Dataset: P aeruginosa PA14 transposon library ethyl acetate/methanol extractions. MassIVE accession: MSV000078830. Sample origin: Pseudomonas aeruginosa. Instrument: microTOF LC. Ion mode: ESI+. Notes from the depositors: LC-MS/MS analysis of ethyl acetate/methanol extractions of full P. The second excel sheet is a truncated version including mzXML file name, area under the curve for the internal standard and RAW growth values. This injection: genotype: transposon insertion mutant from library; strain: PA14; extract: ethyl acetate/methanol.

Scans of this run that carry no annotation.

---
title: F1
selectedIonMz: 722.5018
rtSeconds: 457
peaks:
- [685.433, 1000]
- [551.323, 362]
- [495.267, 251]
- [607.392, 241]
- [439.202, 181]
- [608.401, 181]
- [663.469, 167]
- [383.140, 147]
- [496.263, 134]
- [686.429, 116]
- [552.335, 90]
- [497.260, 77]
- [327.086, 67]
- [563.383, 50]
- [433.125, 48]
- [664.458, 47]
- [203.989, 43]
- [214.126, 39]

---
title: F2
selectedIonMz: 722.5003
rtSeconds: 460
peaks:
- [685.428, 1000]
- [495.267, 458]
- [607.392, 285]
- [439.200, 192]
- [496.254, 170]
- [551.317, 155]
- [552.322, 147]
- [686.442, 144]
- [663.437, 117]
- [608.388, 109]
- [327.084, 74]
- [363.177, 67]
- [383.146, 63]
- [239.191, 62]
- [664.463, 62]
- [440.200, 51]
- [308.117, 48]
- [270.181, 46]

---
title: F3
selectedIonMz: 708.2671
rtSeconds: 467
peaks:
- [667.239, 1000]
- [669.232, 489]
- [668.240, 274]
- [651.205, 211]
- [670.236, 123]
- [653.200, 86]
- [383.091, 79]
- [433.115, 79]
- [317.034, 64]
- [299.030, 64]
- [652.201, 61]
- [415.100, 59]
- [417.120, 58]
- [685.249, 54]
- [301.021, 47]
- [333.056, 47]
- [279.108, 42]
- [318.033, 42]

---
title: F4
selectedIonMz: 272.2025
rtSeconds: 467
peaks:
- [272.205, 1000]
- [159.071, 547]
- [184.074, 437]
- [270.187, 308]
- [172.073, 152]
- [175.060, 118]
- [214.117, 79]
- [228.163, 77]
- [160.065, 75]
- [185.095, 72]
- [119.085, 70]
- [146.065, 63]
- [168.075, 63]
- [173.078, 63]
- [186.059, 57]
- [145.080, 50]
- [189.079, 48]

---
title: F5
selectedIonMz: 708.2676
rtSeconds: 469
peaks:
- [667.237, 1000]
- [668.241, 420]
- [669.233, 402]
- [651.216, 188]
- [670.233, 146]
- [333.059, 127]
- [299.027, 107]
- [652.203, 80]
- [399.089, 75]
- [433.112, 63]
- [301.032, 61]
- [685.258, 58]
- [653.201, 52]
- [383.087, 49]
- [271.084, 44]
- [686.245, 44]
- [317.039, 42]
- [461.082, 42]

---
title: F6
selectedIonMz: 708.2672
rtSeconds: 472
peaks:
- [667.239, 1000]
- [651.200, 329]
- [669.234, 287]
- [668.239, 216]
- [433.115, 193]
- [670.235, 175]
- [333.075, 168]
- [317.041, 120]
- [279.118, 115]
- [271.210, 80]
- [415.112, 78]
- [334.069, 76]
- [106.946, 71]
- [260.161, 71]
- [608.390, 71]
- [444.259, 67]
- [462.068, 64]
- [479.317, 62]

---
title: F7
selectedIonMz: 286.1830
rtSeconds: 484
peaks:
- [286.184, 1000]
- [186.056, 718]
- [175.064, 621]
- [188.071, 433]
- [159.068, 292]
- [187.051, 207]
- [184.075, 122]
- [158.069, 112]
- [198.097, 112]
- [147.063, 103]
- [200.079, 93]
- [284.214, 93]
- [174.052, 87]
- [146.068, 85]
- [162.056, 81]
- [189.076, 72]
- [202.089, 60]
- [268.175, 60]

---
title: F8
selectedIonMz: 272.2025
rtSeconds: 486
peaks:
- [272.201, 1000]
- [270.184, 305]
- [159.070, 234]
- [172.073, 226]
- [184.073, 211]
- [186.080, 132]
- [185.088, 89]
- [160.069, 83]
- [174.072, 79]
- [189.079, 73]
- [187.103, 69]
- [180.065, 67]
- [229.165, 51]
- [188.063, 47]
- [173.086, 45]
- [243.917, 43]
- [175.054, 41]
- [269.114, 39]

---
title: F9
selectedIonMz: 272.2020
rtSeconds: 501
peaks:
- [272.201, 1000]
- [172.073, 374]
- [270.187, 341]
- [159.069, 297]
- [184.077, 215]
- [171.104, 118]
- [185.078, 103]
- [160.063, 101]
- [186.085, 97]
- [173.078, 74]
- [175.066, 68]
- [187.089, 64]
- [169.084, 56]
- [145.065, 54]
- [174.069, 50]
- [198.088, 50]
- [196.075, 47]
- [244.126, 45]

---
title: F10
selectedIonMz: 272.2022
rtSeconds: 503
peaks:
- [272.202, 1000]
- [270.183, 948]
- [159.070, 778]
- [185.084, 387]
- [172.077, 356]
- [184.072, 337]
- [160.066, 176]
- [175.060, 130]
- [186.088, 107]
- [173.084, 102]
- [168.077, 98]
- [147.060, 87]
- [130.066, 78]
- [212.107, 65]
- [171.104, 63]
- [146.064, 52]
- [246.982, 52]
- [162.056, 48]

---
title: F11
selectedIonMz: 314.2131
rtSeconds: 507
peaks:
- [175.063, 1000]
- [176.065, 866]
- [146.061, 756]
- [212.069, 707]
- [159.063, 658]
- [162.048, 476]
- [189.076, 476]
- [158.056, 463]
- [188.084, 415]
- [192.061, 415]
- [172.073, 390]
- [187.059, 366]
- [312.359, 366]
- [184.072, 341]
- [174.010, 329]
- [226.111, 329]
- [161.043, 293]
- [203.089, 293]

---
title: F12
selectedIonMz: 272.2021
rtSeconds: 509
peaks:
- [272.203, 1000]
- [184.076, 438]
- [270.187, 430]
- [159.068, 374]
- [185.083, 202]
- [172.072, 198]
- [199.094, 134]
- [160.070, 127]
- [173.080, 115]
- [146.057, 98]
- [186.061, 98]
- [171.066, 71]
- [226.155, 67]
- [130.066, 60]
- [242.148, 56]
- [188.081, 54]
- [253.110, 54]
- [168.083, 52]

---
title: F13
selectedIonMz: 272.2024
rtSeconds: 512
peaks:
- [272.200, 1000]
- [270.187, 552]
- [184.075, 365]
- [185.083, 238]
- [172.075, 171]
- [159.071, 166]
- [186.087, 155]
- [175.066, 127]
- [185.824, 91]
- [173.086, 83]
- [84.083, 80]
- [176.846, 77]
- [168.083, 75]
- [212.117, 72]
- [169.881, 69]
- [199.058, 66]
- [259.149, 64]
- [253.100, 61]

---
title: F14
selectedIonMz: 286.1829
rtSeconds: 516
peaks:
- [186.058, 1000]
- [286.185, 640]
- [175.059, 496]
- [188.069, 455]
- [176.064, 288]
- [146.062, 252]
- [214.089, 248]
- [159.064, 234]
- [147.060, 194]
- [183.062, 185]
- [162.051, 153]
- [110.067, 144]
- [202.091, 140]
- [172.073, 135]
- [187.061, 122]
- [117.961, 117]
- [200.085, 113]
- [184.116, 104]
